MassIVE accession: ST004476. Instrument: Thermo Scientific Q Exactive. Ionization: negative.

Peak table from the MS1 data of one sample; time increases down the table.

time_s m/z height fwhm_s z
343 408.144 9.2e4 13 -
343 105.954 8.9e4 12 -
343 238.959 8.1e4 13 -
343 102.028 8.0e4 26 -
343 88.997 5.2e4 13 -
343 123.858 5.1e4 15 -
343 147.068 4.8e4 8 -
343 127.015 4.7e4 5 -
343 242.176 3.3e5 11 -
343 119.076 2.2e5 6 -
343 99.009 2.1e5 38 -
343 90.028 1.9e5 30 -
343 218.006 9.4e4 44 -
343 240.036 9.2e4 17 -
344 277.033 9.2e4 30 -
344 546.172 6.3e4 21 -
344 313.946 5.1e4 44 -
345 121.039 2.6e5 194 -
345 105.019 2.5e5 2 -
345 228.081 2.0e5 15 -
345 241.932 1.2e5 6 -
345 159.030 5.6e4 18 -
345 242.176 3.3e5 9 -
345 255.047 1.6e5 19 -
345 122.025 8.4e4 4 -
346 221.067 8.3e4 21 -
346 133.014 6.6e4 22 -
346 463.093 5.4e4 27 -
346 125.018 4.6e5 14 -
346 135.045 1.0e5 4 -
347 98.007 1.5e5 14 -
347 223.020 2.0e5 46 -
347 381.101 1.7e5 24 -
347 216.099 7.4e4 13 -
347 291.077 4.9e4 11 -
347 219.977 4.6e4 30 -
348 94.972 2.6e5 58 -
348 263.038 5.1e4 26 -
349 243.899 1.2e5 8 -
349 245.894 4.8e4 8 -
349 264.033 4.7e4 27 -
349 239.196 4.4e4 5 -
349 102.056 3.1e5 19 -
349 119.077 2.2e5 5 -
350 116.935 2.8e5 46 -
350 143.991 2.6e5 36 -
350 106.025 1.0e5 11 -
350 96.962 4.7e4 6 -
351 162.940 1.9e5 4 -
351 141.071 1.3e5 7 -
351 397.075 1.1e5 2 -
351 419.057 5.7e4 3 -
351 215.838 5.0e4 12 -
352 111.947 1.7e5 14 -
352 165.019 1.4e5 11 -
352 217.012 4.5e4 5 -
352 135.030 1.9e5 19 -
352 105.019 1.9e5 5 -
352 100.004 1.9e5 103 -
352 375.010 4.5e4 6 -
352 278.929 4.5e4 3 -
353 136.863 4.0e5 3 -
353 159.965 3.5e5 3 -
353 118.993 1.9e5 5 -
353 155.874 1.7e5 3 -
353 135.045 1.5e5 10 -
353 182.989 4.9e4 7 -
353 222.015 4.4e4 3 -
353 126.905 4.8e5 7 -
353 281.108 3.7e5 2 -
353 95.025 2.0e5 174 -
353 225.015 8.6e4 3 -
353 190.035 8.2e4 3 -
353 222.098 5.3e4 57 -
353 158.910 4.9e4 3 -
354 233.086 4.7e5 2 -
354 105.955 3.0e5 7 -
354 177.040 2.9e5 3 -
354 237.061 2.7e5 2 -
354 207.051 2.5e5 2 -
354 150.002 1.9e5 10 -
354 322.123 1.1e5 3 -
354 389.291 9.8e4 2 -
354 235.181 8.9e4 3 -
354 197.048 8.8e4 2 -
354 168.066 8.1e4 3 -
354 215.051 7.5e4 3 -
354 346.259 7.3e4 2 -
354 141.030 6.5e4 37 -
354 238.093 6.4e4 4 -
354 266.187 5.8e4 3 -
354 215.015 5.5e4 3 -
354 235.974 5.2e4 18 -
354 294.960 5.2e4 3 -
354 180.037 4.5e4 20 -
354 353.209 6.6e4 3 -
354 354.028 5.8e4 3 -
354 203.023 5.4e4 45 -
354 151.051 4.6e4 3 -
355 97.977 2.0e5 2 -
